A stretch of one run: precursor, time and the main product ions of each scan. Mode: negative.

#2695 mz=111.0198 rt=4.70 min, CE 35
ions = [(111.0196,100)]

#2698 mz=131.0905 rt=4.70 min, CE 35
ions = [(87.8843,18),(112.9000,20),(131.0900,100)]

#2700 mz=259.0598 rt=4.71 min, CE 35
ions = [(66.0927,26),(78.9182,25),(108.9014,100),(110.8986,69),(117.1557,28),(127.1418,24),(139.8568,28),(141.1519,23),(221.8419,57),(245.2805,25)]

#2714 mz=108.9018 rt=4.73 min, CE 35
ions = [(51.4135,88),(55.3039,80),(56.2243,100),(64.4633,91),(65.4967,88),(66.2653,89),(72.4079,97),(74.8081,97)]

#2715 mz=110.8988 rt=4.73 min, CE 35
ions = [(51.7991,77),(84.0247,89),(94.6082,100),(105.5816,93)]

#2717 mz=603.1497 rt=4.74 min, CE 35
ions = [(133.0151,2),(150.0417,47),(151.0449,1),(282.0840,100),(283.0877,7),(284.0890,4),(319.0647,2),(320.0576,15)]

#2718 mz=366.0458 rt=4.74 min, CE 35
ions = [(63.8912,2),(107.0359,2),(108.0198,2),(115.1414,2),(133.0151,16),(144.0995,2),(150.0417,100),(153.0007,2),(251.0159,2),(282.0840,64)]

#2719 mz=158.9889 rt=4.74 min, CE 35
ions = [(57.9067,2),(59.0135,100),(60.0167,4),(61.0176,7),(92.0499,2),(92.9130,2),(95.9406,2),(116.9278,2),(122.0354,2),(146.9679,2)]

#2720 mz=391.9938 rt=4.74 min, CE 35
ions = [(55.9710,2),(92.9276,4),(94.9244,2),(108.9016,100),(149.9863,3),(150.0018,3),(150.0090,2),(150.0417,14),(231.9763,2),(282.0844,21),(306.0781,2),(306.1021,3),(356.0166,3)]

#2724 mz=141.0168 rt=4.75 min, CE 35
ions = [(59.0135,100)]

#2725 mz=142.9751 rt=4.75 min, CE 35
ions = [(59.0135,100),(72.0868,1),(74.9994,1),(85.0009,1),(88.8929,1),(95.0341,1)]

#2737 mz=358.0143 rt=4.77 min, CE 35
ions = [(59.0135,5),(70.9475,4),(87.9667,4),(101.9136,4),(133.0151,18),(149.9764,5),(149.9838,6),(149.9986,5),(150.0417,100),(160.8854,5),(273.8973,5),(282.0840,60)]

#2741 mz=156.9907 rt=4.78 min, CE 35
ions = [(59.0135,100)]

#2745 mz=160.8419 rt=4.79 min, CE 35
ions = [(53.0744,11),(59.0134,24),(60.0168,11),(84.0933,11),(84.9046,13),(95.9968,11),(108.0118,11),(124.8705,10),(160.8415,100)]

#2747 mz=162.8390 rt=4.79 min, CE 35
ions = [(56.0004,10),(61.9879,16),(94.0344,12),(162.8389,100)]

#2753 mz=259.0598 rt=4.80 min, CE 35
ions = [(78.9184,74),(108.9015,91),(110.8985,100),(199.1699,67),(205.0308,61),(221.8422,88),(255.0222,46)]

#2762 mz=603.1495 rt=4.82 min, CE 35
ions = [(133.0152,2),(150.0417,49),(151.0452,2),(282.0840,100),(283.0876,8),(284.0892,4),(320.0575,14)]

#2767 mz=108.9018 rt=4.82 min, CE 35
ions = [(62.8335,95),(82.8559,100),(92.5426,89)]

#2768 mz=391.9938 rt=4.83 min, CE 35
ions = [(57.9975,2),(94.9242,3),(108.9016,100),(132.0606,2),(150.0418,15),(227.2431,2),(244.0446,3),(257.9025,2),(282.0844,12),(298.7301,2),(304.9952,2),(356.0157,2)]

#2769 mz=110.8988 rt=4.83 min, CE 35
ions = [(54.9445,74),(55.5639,79),(75.4965,100),(86.0021,91)]

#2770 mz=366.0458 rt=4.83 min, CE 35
ions = [(100.8609,2),(107.0360,3),(108.0201,4),(133.0151,20),(150.0417,100),(162.0150,2),(185.9249,2),(195.0120,2),(245.0369,2),(275.9470,2),(282.0841,71),(282.3369,2),(283.0878,2),(307.0324,2),(313.2020,2)]

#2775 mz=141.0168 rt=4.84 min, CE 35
ions = [(59.0135,100),(90.8588,1)]

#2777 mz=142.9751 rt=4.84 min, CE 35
ions = [(59.0135,100),(115.9616,2),(130.8268,1)]

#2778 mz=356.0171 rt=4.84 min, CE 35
ions = [(58.9544,2),(64.0230,2),(108.0199,2),(133.0152,17),(134.8943,4),(150.0417,100),(203.8073,2),(232.9384,2),(282.0840,66),(283.0873,2),(300.9908,2),(336.8003,2)]

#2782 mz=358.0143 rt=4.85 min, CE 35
ions = [(55.9392,4),(59.0134,4),(68.1001,4),(133.0150,15),(150.0417,100),(232.9370,4),(278.2501,4),(282.0838,55)]

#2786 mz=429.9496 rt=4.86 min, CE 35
ions = [(80.0486,9),(91.0235,10),(108.9013,38),(108.9052,11),(138.8554,8),(150.0416,85),(199.8973,9),(282.0837,100),(356.0165,15)]

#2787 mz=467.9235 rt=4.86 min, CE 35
ions = [(55.9598,5),(59.0133,15),(59.9762,5),(108.9015,58),(110.0834,6),(110.8986,87),(150.0416,47),(184.8311,11),(282.0838,100),(283.0867,8),(356.0161,16),(358.0132,9)]

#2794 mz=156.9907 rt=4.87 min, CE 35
ions = [(59.0135,100)]

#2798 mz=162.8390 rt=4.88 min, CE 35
ions = [(66.0897,10),(104.0676,9),(117.0184,8),(162.8388,100)]

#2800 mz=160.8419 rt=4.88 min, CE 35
ions = [(59.0134,12),(84.1526,9),(86.5655,9),(88.4779,8),(107.7457,9),(128.8696,9),(160.8417,100)]

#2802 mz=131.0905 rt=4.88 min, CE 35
ions = [(53.0383,28),(72.0766,24),(131.0902,100)]

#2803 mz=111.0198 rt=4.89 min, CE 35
ions = [(53.0443,46),(53.8306,44),(56.5432,50),(64.3226,44),(67.5444,43),(69.1862,45),(92.9895,44),(111.0196,100)]

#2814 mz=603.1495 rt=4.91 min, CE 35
ions = [(133.0150,2),(150.0417,45),(151.0449,2),(282.0840,100),(283.0877,7),(284.0886,3),(318.0606,1),(319.0635,1),(320.0576,15)]

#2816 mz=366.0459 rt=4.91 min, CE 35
ions = [(100.0430,2),(107.0360,3),(108.0199,5),(110.8986,2),(133.0150,19),(150.0417,100),(282.0840,71),(283.0879,3)]

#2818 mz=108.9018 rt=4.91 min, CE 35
ions = [(63.0618,68),(69.2750,71),(81.2324,72),(106.0255,69),(108.9015,100)]

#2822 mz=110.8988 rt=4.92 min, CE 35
ions = [(64.3961,73),(83.0810,77),(96.6527,100),(98.0892,75)]

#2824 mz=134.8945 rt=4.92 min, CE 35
ions = [(59.0134,17),(92.0248,10),(99.9254,46),(107.0496,15),(134.8942,100)]

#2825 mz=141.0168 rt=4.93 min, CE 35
ions = [(59.0135,100),(59.5886,1)]

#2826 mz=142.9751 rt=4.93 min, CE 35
ions = [(59.0135,100),(96.8632,1),(122.0357,1),(132.8953,1)]

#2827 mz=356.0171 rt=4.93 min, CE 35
ions = [(82.0292,1),(107.0359,2),(108.0198,3),(108.9017,1),(121.9282,2),(133.0151,15),(134.8945,3),(135.0296,2),(150.0417,100),(282.0840,62),(283.0875,3),(328.8533,2)]

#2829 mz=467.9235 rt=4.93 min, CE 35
ions = [(59.0134,12),(63.0906,4),(78.0990,5),(108.9016,46),(109.9264,5),(110.8986,81),(123.8588,5),(150.0417,47),(184.8312,15),(191.9123,5),(282.0840,100),(356.0175,14),(431.9122,6)]

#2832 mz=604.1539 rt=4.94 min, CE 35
ions = [(78.8881,4),(96.0488,3),(150.0417,66),(151.0385,6),(151.0450,15),(282.0840,100),(283.0876,64),(284.0884,7),(320.0573,16),(321.0612,6),(465.4341,3),(496.2326,3)]

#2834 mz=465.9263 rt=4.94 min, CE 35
ions = [(88.0717,5),(92.9276,6),(95.8787,5),(98.9802,4),(108.9016,100),(128.9569,4),(140.1029,5),(150.0417,53),(182.8342,10),(282.0838,89),(283.0868,5),(356.0168,20),(402.3033,5)]

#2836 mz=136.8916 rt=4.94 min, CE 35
ions = [(93.0341,31),(95.1169,22),(99.9253,65),(125.1444,26),(136.8911,100)]

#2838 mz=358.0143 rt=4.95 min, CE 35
ions = [(133.0152,18),(150.0417,100),(181.8474,4),(192.0047,4),(207.7879,4),(282.0842,57)]

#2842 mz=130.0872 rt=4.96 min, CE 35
ions = [(50.9798,2),(52.5160,3),(62.2127,3),(63.1375,3),(67.4294,2),(72.3844,3),(108.2567,3),(116.4005,3),(117.4200,3),(130.0869,100)]

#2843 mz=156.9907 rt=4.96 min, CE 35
ions = [(59.0135,100)]

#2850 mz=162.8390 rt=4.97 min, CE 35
ions = [(55.7161,7),(57.1011,8),(59.7415,6),(76.4561,7),(76.7654,6),(79.1969,7),(80.7014,7),(85.3632,6),(87.2064,6),(98.5594,7),(109.7898,7),(156.6711,7),(162.8387,100)]

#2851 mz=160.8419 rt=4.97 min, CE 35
ions = [(51.9910,11),(59.0135,11),(66.0595,9),(90.9442,9),(107.9956,10),(111.8896,9),(144.0134,10),(147.8566,9),(160.8418,100)]

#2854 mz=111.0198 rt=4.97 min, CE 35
ions = [(53.0710,34),(64.8945,33),(68.0276,30),(111.0194,100)]

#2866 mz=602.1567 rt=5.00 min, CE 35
ions = [(92.9278,2),(94.9245,2),(105.0187,1),(108.9015,1),(150.0417,49),(151.0386,3),(151.0451,7),(152.9953,1),(242.7904,1),(244.7865,1),(245.0429,9),(282.0840,100),(283.0877,40),(292.9878,1),(318.0602,12),(319.0637,8),(320.0576,7)]

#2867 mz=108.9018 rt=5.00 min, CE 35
ions = [(51.9351,83),(52.9682,77),(55.9716,79),(63.8949,83),(64.0906,86),(68.0455,94),(70.0031,90),(73.9262,89),(74.1037,86),(76.0396,74),(79.9436,100),(89.1003,82),(91.8924,88),(94.8693,82),(95.0496,77),(96.9139,76),(100.1289,78),(104.1047,82)]

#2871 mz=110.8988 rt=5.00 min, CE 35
ions = [(68.4453,99),(72.9435,100),(77.4089,95),(88.9682,97)]

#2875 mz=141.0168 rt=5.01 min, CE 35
ions = [(59.0135,100),(108.0252,1),(120.4929,1),(130.7669,1)]

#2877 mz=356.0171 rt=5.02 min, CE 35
ions = [(64.0057,3),(108.0198,4),(133.0153,18),(134.8942,12),(150.0417,100),(204.0285,3),(282.0840,65)]

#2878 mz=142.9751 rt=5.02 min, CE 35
ions = [(59.0135,100),(73.0664,1),(74.0216,1),(103.0751,1)]

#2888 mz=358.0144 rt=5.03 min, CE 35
ions = [(69.9800,8),(89.9844,8),(90.9686,8),(91.8830,8),(108.9014,11),(133.0149,13),(133.8940,8),(136.8914,11),(150.0418,100),(187.2310,9),(282.0843,54),(286.7869,9),(323.2273,8),(342.1368,9)]

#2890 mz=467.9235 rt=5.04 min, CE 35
ions = [(59.0135,17),(78.9586,9),(94.9247,10),(108.9016,55),(110.8986,76),(149.9724,10),(149.9865,9),(150.0071,8),(150.0415,38),(152.9955,35),(184.8311,20),(245.0427,100),(246.0455,15),(250.1342,8),(282.0839,90),(311.8600,8),(343.9491,9),(443.0157,12)]

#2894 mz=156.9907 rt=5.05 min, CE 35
ions = [(59.0135,100)]

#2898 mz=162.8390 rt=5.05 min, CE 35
ions = [(64.8223,15),(84.3129,15),(98.4600,14),(120.2767,14),(138.4660,13),(146.8357,12),(162.8384,100)]

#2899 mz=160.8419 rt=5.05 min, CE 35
ions = [(59.0134,25),(60.0168,17),(87.0717,12),(113.8561,10),(115.0357,11),(153.8469,10),(160.8419,100)]

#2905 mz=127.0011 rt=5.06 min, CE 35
ions = [(59.0135,100),(60.5249,8),(61.7624,8),(64.5519,8),(67.8339,7),(72.3381,7),(88.0411,7),(99.0008,7),(102.2726,7)]

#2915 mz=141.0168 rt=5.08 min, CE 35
ions = [(59.0135,100)]

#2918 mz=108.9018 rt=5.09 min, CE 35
ions = [(58.5097,74),(65.1577,80),(84.1951,100),(86.3751,95),(98.6296,86),(101.0304,83)]

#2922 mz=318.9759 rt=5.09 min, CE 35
ions = [(78.9587,46),(94.9245,2),(95.0497,1),(96.9693,4),(133.0152,4),(138.0626,1),(141.0230,1),(150.0417,13),(151.0452,3),(152.9954,61),(171.0060,27),(177.1882,2),(245.0428,100),(246.0461,3),(282.0840,12),(283.0869,5)]

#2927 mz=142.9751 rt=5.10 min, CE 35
ions = [(55.9712,1),(59.0135,100),(121.9149,1)]

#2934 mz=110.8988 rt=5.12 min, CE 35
ions = [(51.0393,89),(69.9143,88),(73.0047,100)]

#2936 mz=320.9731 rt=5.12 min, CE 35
ions = [(68.0556,3),(78.9587,36),(150.0419,16),(152.9954,65),(171.0060,24),(196.8786,3),(224.8713,3),(245.0428,100),(247.0474,4),(282.0844,8),(283.0873,6),(306.0615,3)]

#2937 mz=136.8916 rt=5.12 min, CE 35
ions = [(62.9122,12),(66.0646,12),(99.9252,45),(104.1212,11),(136.8914,100)]

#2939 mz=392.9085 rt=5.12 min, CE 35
ions = [(52.0685,3),(56.9825,2),(58.0402,3),(76.0405,3),(78.9587,23),(108.9014,13),(152.9954,52),(171.0061,20),(185.0535,3),(194.0712,3),(245.0428,100),(246.0464,4)]

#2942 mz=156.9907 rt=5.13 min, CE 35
ions = [(59.0135,100)]

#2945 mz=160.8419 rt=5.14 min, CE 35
ions = [(50.9533,9),(59.0135,16),(117.9283,9),(126.9528,9),(160.8417,100)]

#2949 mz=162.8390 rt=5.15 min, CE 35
ions = [(94.9935,8),(100.0978,8),(139.1501,8),(149.8056,9),(162.8386,100)]

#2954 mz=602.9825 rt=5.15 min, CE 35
ions = [(78.9585,4),(81.8815,2),(81.9922,3),(92.9276,5),(94.9243,4),(108.9013,7),(150.0415,5),(152.9953,27),(171.0059,12),(245.0427,100),(272.0332,3),(282.0845,10),(318.9754,7),(392.7292,3),(420.0444,3),(427.0159,3)]

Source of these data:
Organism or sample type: Vibrio cholerae
Mass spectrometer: Thermo Fusion Orbitrap
Material: bacterial cells
Strain: N16961 background
Method: hilic neg
Run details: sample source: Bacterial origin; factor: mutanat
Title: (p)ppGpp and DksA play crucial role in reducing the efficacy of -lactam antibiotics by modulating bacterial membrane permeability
